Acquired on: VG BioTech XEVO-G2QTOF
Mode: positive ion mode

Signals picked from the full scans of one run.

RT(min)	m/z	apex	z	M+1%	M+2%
0.83	796.613	1.6e3	-	-	-
0.83	1134.443	9.6e2	-	-	-
0.83	800.573	9.3e2	-	-	-
0.83	965.537	6.6e2	-	-	-
0.83	1343.343	6.2e2	1	53	51
0.83	632.662	1.1e3	-	-	-
0.83	1048.517	8.0e2	-	-	-
0.83	1048.479	7.0e2	-	-	-
0.83	543.744	9.1e2	-	-	-
0.83	886.537	7.2e2	-	-	-
0.83	376.102	1.8e3	-	-	-
0.83	462.772	1.2e3	-	-	-
0.83	878.571	1.1e3	-	-	-
0.83	634.654	1.0e3	-	-	-
0.83	802.569	7.5e2	-	-	-
0.83	884.535	7.0e2	-	-	-
0.83	968.510	6.5e2	-	-	-
0.83	1138.406	6.3e2	-	-	-
0.83	970.505	6.2e2	-	-	-
0.83	718.610	9.8e2	-	-	-
0.83	466.728	6.9e2	-	-	-
0.83	634.639	6.3e2	-	-	-
0.84	296.807	2.1e3	-	-	-
0.84	265.925	1.3e3	-	-	-
0.84	517.809	1.1e3	-	-	-
0.84	349.886	1.9e3	-	-	-
0.84	249.041	1.6e3	-	-	-
0.84	382.765	1.3e3	-	-	-
0.84	548.689	1.3e3	-	-	-
0.84	251.034	6.9e2	-	-	-
0.84	331.876	6.8e2	-	-	-
0.84	351.885	6.7e2	-	-	-
0.84	390.912	1.7e3	-	-	-
0.84	292.934	1.2e3	-	-	-
0.84	298.805	1.0e3	-	-	-
0.84	183.962	8.8e2	-	-	-
0.84	306.952	1.5e3	-	-	-
0.84	165.968	9.2e2	-	-	-
0.84	183.960	1.0e3	-	-	-
0.84	247.915	8.3e2	-	-	-
0.84	280.820	6.7e2	-	-	-
0.84	221.027	6.6e2	-	-	-
0.85	296.068	2.3e3	-	-	-
0.85	386.731	9.0e2	-	-	-
0.85	209.958	8.4e2	-	-	-
0.85	360.108	8.1e2	-	-	-
0.85	197.976	6.4e2	-	-	-
0.85	380.064	8.4e2	-	-	-
0.85	222.031	2.2e3	-	-	-
0.85	348.777	2.3e3	-	-	-
0.85	484.705	1.5e3	-	-	-
0.85	342.107	1.5e3	-	-	-
0.85	167.023	1.4e3	-	-	-
0.85	140.072	1.3e3	-	-	-
0.85	171.018	1.1e3	-	-	-
0.85	161.129	1.0e3	-	-	-
0.85	336.952	6.7e2	-	-	-
0.86	350.771	1.0e3	-	-	-
0.86	106.051	1.0e3	-	-	-
0.86	142.087	9.5e2	-	-	-
0.86	170.093	8.7e2	-	-	-
0.86	177.096	7.5e2	-	-	-
0.86	348.772	2.0e3	-	-	-
0.86	446.755	1.2e3	-	-	-
0.86	310.831	1.1e3	-	-	-
0.86	309.060	1.0e3	-	-	-
0.86	116.034	8.1e2	-	-	-
0.86	158.082	1.5e3	-	-	-
0.86	176.888	7.7e2	-	-	-
0.86	101.072	6.8e2	-	-	-
0.86	214.059	2.4e3	-	-	-
0.86	134.046	2.3e3	1	13	-
0.86	160.098	1.9e3	-	-	-
0.86	383.080	1.7e3	-	-	-
0.86	133.062	1.6e3	-	-	-
0.86	298.994	1.3e3	-	-	-
0.86	74.061	1.2e3	-	-	-
0.86	176.882	6.4e2	-	-	-
0.87	517.009	1.9e3	1	18	-
0.87	132.066	1.6e3	-	-	-
0.87	382.083	2.4e3	-	-	-
0.87	322.152	8.2e2	-	-	-
0.87	81.035	6.7e2	-	-	-
0.87	259.129	1.0e3	-	-	-
0.87	462.183	1.7e3	1	23	-
0.87	160.079	1.2e3	-	-	-
0.87	186.017	1.0e3	-	-	-
0.87	177.107	6.8e2	-	-	-
0.88	279.049	2.1e3	-	-	-
0.88	109.029	1.5e3	-	-	-
0.88	113.072	1.1e3	-	-	-
0.88	221.043	8.4e2	-	-	-
0.88	490.176	1.6e3	-	-	-
0.88	162.113	1.6e3	-	-	-
0.88	115.087	1.3e3	1	8	-
0.88	235.022	7.3e2	-	-	-
0.88	249.038	6.8e2	-	-	-
0.88	357.027	1.2e3	-	-	-
0.88	310.814	6.2e2	-	-	-
0.89	181.072	1.3e3	-	-	-
